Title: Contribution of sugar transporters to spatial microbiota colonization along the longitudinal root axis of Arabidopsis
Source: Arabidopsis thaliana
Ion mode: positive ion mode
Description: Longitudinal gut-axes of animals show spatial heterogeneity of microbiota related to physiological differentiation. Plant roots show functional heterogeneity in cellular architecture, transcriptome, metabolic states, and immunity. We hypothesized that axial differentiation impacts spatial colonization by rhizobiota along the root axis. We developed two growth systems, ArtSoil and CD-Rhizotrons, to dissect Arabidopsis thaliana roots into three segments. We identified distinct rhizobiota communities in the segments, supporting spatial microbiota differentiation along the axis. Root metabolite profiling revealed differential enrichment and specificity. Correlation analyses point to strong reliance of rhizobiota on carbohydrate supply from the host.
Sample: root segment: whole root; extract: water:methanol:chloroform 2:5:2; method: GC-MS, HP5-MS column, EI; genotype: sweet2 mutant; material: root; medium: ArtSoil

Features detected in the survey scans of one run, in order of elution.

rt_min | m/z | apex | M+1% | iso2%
16.10 | 204.1 | 1.3e4 | - | -
16.10 | 319.1 | 3.4e3 | - | -
16.10 | 169.0 | 2.8e3 | - | -
16.10 | 361.2 | 1.1e4 | 32 | 19
16.11 | 271.1 | 2.6e3 | - | -
16.11 | 320.0 | 2.6e3 | - | -
16.17 | 319.1 | 3.7e3 | - | -
16.24 | 441.2 | 1.5e4 | 42 | 24
16.24 | 456.2 | 1.4e4 | 36 | 23
16.24 | 143.0 | 6.4e3 | - | -
16.24 | 130.0 | 5.6e3 | - | -
16.24 | 382.2 | 5.6e3 | 42 | 25
16.24 | 190.0 | 4.9e3 | - | -
16.24 | 230.1 | 4.8e3 | - | -
16.24 | 135.0 | 3.1e3 | - | -
16.24 | 367.2 | 2.4e4 | 38 | 28
16.24 | 433.2 | 2.4e4 | - | -
16.24 | 103.0 | 2.1e4 | 12 | 12
16.24 | 291.1 | 1.7e4 | - | -
16.24 | 393.2 | 1.4e4 | 39 | 19
16.24 | 293.1 | 1.0e4 | 27 | -
16.24 | 189.0 | 6.6e3 | - | -
16.24 | 206.1 | 5.8e3 | - | -
16.24 | 292.1 | 5.8e3 | - | -
16.24 | 203.1 | 4.5e3 | - | -
16.24 | 157.0 | 3.7e3 | - | -
16.24 | 215.0 | 3.2e3 | - | -
16.24 | 317.1 | 3.1e3 | - | -
16.24 | 245.1 | 2.7e3 | - | -
16.24 | 344.1 | 2.6e3 | - | -
16.24 | 101.0 | 2.6e3 | - | -
16.25 | 205.1 | 1.6e4 | - | -
16.25 | 131.0 | 1.2e4 | - | -
16.25 | 434.2 | 1.2e4 | 42 | 13
16.25 | 507.3 | 1.1e4 | 47 | 27
16.25 | 243.1 | 5.9e3 | - | -
16.25 | 419.2 | 4.8e3 | 40 | 21
16.25 | 161.0 | 4.3e3 | - | -
16.25 | 177.0 | 4.3e3 | - | -
16.25 | 231.1 | 4.1e3 | - | -
16.25 | 343.1 | 7.6e3 | - | -
16.26 | 267.0 | 1.3e4 | 27 | 14
16.26 | 296.1 | 4.9e3 | - | -
16.26 | 297.1 | 3.1e3 | 30 | -
16.26 | 429.1 | 2.5e4 | 44 | -
16.26 | 415.1 | 1.6e4 | - | -
16.26 | 503.2 | 1.4e4 | - | -
16.26 | 295.1 | 1.3e4 | - | -
16.26 | 401.0 | 1.2e4 | 34 | 29
16.26 | 327.0 | 9.1e3 | 37 | 27
16.26 | 504.1 | 8.4e3 | - | -
16.26 | 431.1 | 7.6e3 | - | -
16.26 | 325.0 | 6.2e3 | - | -
16.26 | 461.0 | 5.6e3 | 39 | -
16.26 | 417.1 | 5.3e3 | 34 | -
16.26 | 279.0 | 3.4e3 | - | -
16.26 | 145.0 | 3.3e3 | - | -
16.26 | 475.0 | 2.7e3 | - | -
16.26 | 325.9 | 2.5e3 | - | -
16.27 | 341.0 | 2.2e4 | 32 | -
16.27 | 416.0 | 7.3e3 | - | -
16.27 | 505.1 | 5.5e3 | 41 | -
16.27 | 399.0 | 4.9e3 | - | -
16.27 | 535.0 | 4.0e3 | 40 | -
16.27 | 577.2 | 3.6e3 | - | -
16.27 | 489.1 | 3.6e3 | 45 | -
16.27 | 339.0 | 3.5e3 | - | -
16.27 | 232.1 | 7.7e3 | - | -
16.27 | 233.1 | 2.7e3 | 24 | -
16.36 | 117.0 | 6.3e3 | - | -
16.36 | 132.0 | 3.2e3 | - | -
16.36 | 327.2 | 6.4e3 | 28 | -
16.36 | 145.0 | 2.5e3 | - | -
16.41 | 361.1 | 4.2e3 | 38 | 20
16.44 | 205.1 | 2.1e4 | 20 | -
16.44 | 103.1 | 9.1e3 | 13 | -
16.44 | 157.0 | 5.3e3 | - | -
16.44 | 129.0 | 4.8e3 | - | -
16.44 | 229.1 | 4.1e3 | - | -
16.44 | 327.3 | 1.8e4 | 26 | 8
16.44 | 217.1 | 1.5e4 | 22 | 12
16.44 | 262.1 | 3.7e3 | - | -
16.44 | 89.0 | 2.8e3 | - | -
16.44 | 97.0 | 2.8e3 | - | -
16.44 | 191.0 | 3.7e3 | - | -
16.47 | 305.1 | 2.9e3 | - | -
16.48 | 290.1 | 7.7e3 | 33 | 28
16.50 | 301.1 | 2.9e3 | - | -
16.50 | 316.1 | 7.8e3 | 33 | 18
16.55 | 205.1 | 7.5e3 | - | -
16.55 | 293.1 | 6.2e3 | 33 | 22
16.55 | 206.1 | 3.0e3 | - | -
16.55 | 305.0 | 2.5e3 | - | -
16.56 | 221.0 | 4.4e3 | - | -
16.59 | 97.1 | 3.1e3 | - | -
16.59 | 157.1 | 7.3e3 | 16 | -
16.59 | 126.0 | 4.7e3 | - | -
16.59 | 139.0 | 3.7e3 | - | -
16.60 | 155.1 | 3.2e3 | - | -
16.64 | 319.1 | 7.6e3 | 35 | 16
16.65 | 257.2 | 4.2e3 | 25 | -
16.68 | 295.1 | 5.5e3 | 32 | 25
16.68 | 281.0 | 4.8e3 | 29 | -
16.68 | 221.1 | 1.0e4 | - | -
16.68 | 369.1 | 3.5e3 | - | -
16.68 | 222.0 | 3.0e3 | - | -
16.69 | 126.0 | 6.8e3 | - | -
16.69 | 155.1 | 5.4e3 | - | -
16.69 | 97.0 | 4.0e3 | - | -
16.70 | 157.1 | 1.1e4 | 16 | 11
16.70 | 139.1 | 5.4e3 | - | -
16.70 | 111.1 | 3.9e3 | - | -
16.70 | 229.1 | 3.8e3 | 27 | -
16.70 | 83.0 | 3.1e3 | - | -
16.75 | 218.1 | 4.3e3 | - | -
16.78 | 221.0 | 4.2e3 | - | -
16.83 | 324.1 | 2.5e3 | - | -
16.86 | 93.1 | 1.1e4 | - | -
16.86 | 155.1 | 6.2e3 | - | -
16.86 | 67.1 | 2.4e4 | - | -
16.86 | 117.0 | 2.3e4 | 15 | -
16.86 | 262.2 | 2.3e4 | 23 | -
16.86 | 95.1 | 2.3e4 | - | -
16.86 | 129.0 | 2.2e4 | - | -
16.86 | 96.1 | 1.7e4 | - | -
16.86 | 109.1 | 1.4e4 | - | -
16.86 | 82.1 | 1.4e4 | - | -
16.86 | 135.1 | 1.3e4 | - | -
16.86 | 150.1 | 1.3e4 | - | -
16.86 | 145.0 | 1.2e4 | - | -
16.86 | 110.1 | 1.1e4 | - | -
16.86 | 121.1 | 1.1e4 | - | -
16.86 | 178.1 | 1.1e4 | - | -
16.86 | 157.1 | 1.1e4 | - | -
16.86 | 97.1 | 1.1e4 | - | -
16.86 | 83.1 | 1.1e4 | - | -
16.86 | 80.1 | 1.0e4 | - | -
16.86 | 136.1 | 9.6e3 | - | -
16.86 | 68.1 | 9.5e3 | - | -
16.86 | 220.2 | 9.3e3 | - | -
16.86 | 107.1 | 9.0e3 | - | -
16.86 | 123.1 | 8.4e3 | - | -
16.86 | 108.0 | 7.6e3 | - | -
16.86 | 122.1 | 6.7e3 | - | -
16.86 | 124.1 | 6.1e3 | - | -
16.86 | 91.0 | 6.0e3 | - | -
16.86 | 111.1 | 5.9e3 | - | -
16.86 | 173.1 | 5.6e3 | - | -
16.86 | 229.1 | 5.4e3 | 25 | -
16.86 | 151.0 | 5.0e3 | - | -
16.86 | 163.1 | 4.9e3 | - | -
16.86 | 139.1 | 4.7e3 | - | -
16.86 | 179.1 | 4.2e3 | - | -
16.86 | 187.1 | 4.1e3 | - | -
16.86 | 126.0 | 4.0e3 | - | -
16.86 | 159.1 | 3.8e3 | - | -
16.86 | 116.0 | 3.7e3 | - | -
16.86 | 177.1 | 3.4e3 | - | -
16.86 | 409.1 | 3.2e3 | 35 | 23
16.86 | 61.0 | 3.1e3 | 9 | -
16.86 | 152.1 | 2.9e3 | - | -
16.86 | 165.1 | 2.9e3 | - | -
16.86 | 120.1 | 2.9e3 | - | -
16.86 | 125.1 | 2.7e3 | - | -
16.86 | 85.0 | 2.5e3 | - | -
16.87 | 94.1 | 9.2e3 | - | -
16.87 | 164.1 | 8.3e3 | - | -
16.87 | 137.1 | 5.2e3 | - | -
16.87 | 201.1 | 4.6e3 | - | -
16.87 | 138.1 | 4.3e3 | - | -
16.87 | 185.1 | 3.8e3 | - | -
16.87 | 352.3 | 3.7e3 | 30 | -
16.87 | 234.2 | 3.4e3 | - | -
16.87 | 146.1 | 3.3e3 | - | -
16.87 | 143.0 | 3.2e3 | - | -
16.87 | 215.1 | 2.7e3 | - | -
16.89 | 132.0 | 5.0e3 | - | -
16.89 | 84.0 | 4.7e3 | - | -
16.89 | 339.3 | 2.1e4 | 31 | -
16.89 | 199.1 | 4.9e3 | - | -
16.89 | 222.2 | 4.2e3 | - | -
16.89 | 98.0 | 4.0e3 | - | -
16.89 | 264.2 | 3.8e3 | - | -
16.89 | 180.1 | 2.8e3 | - | -
16.90 | 160.1 | 3.6e3 | - | -
16.91 | 314.3 | 1.9e4 | 30 | 10
16.91 | 378.1 | 2.7e3 | 41 | -
16.92 | 95.1 | 2.2e4 | - | -
16.92 | 108.1 | 1.8e4 | - | -
16.92 | 93.1 | 1.7e4 | - | -
16.92 | 81.1 | 1.6e4 | - | -
16.92 | 67.1 | 1.6e4 | - | -
16.92 | 80.1 | 1.4e4 | - | -
16.92 | 149.1 | 1.3e4 | - | -
16.92 | 107.1 | 1.2e4 | - | -
16.92 | 135.1 | 1.1e4 | - | -
16.92 | 91.1 | 1.1e4 | - | -
16.92 | 121.1 | 1.1e4 | - | -
16.92 | 94.1 | 1.1e4 | - | -
16.92 | 105.0 | 7.8e3 | - | -
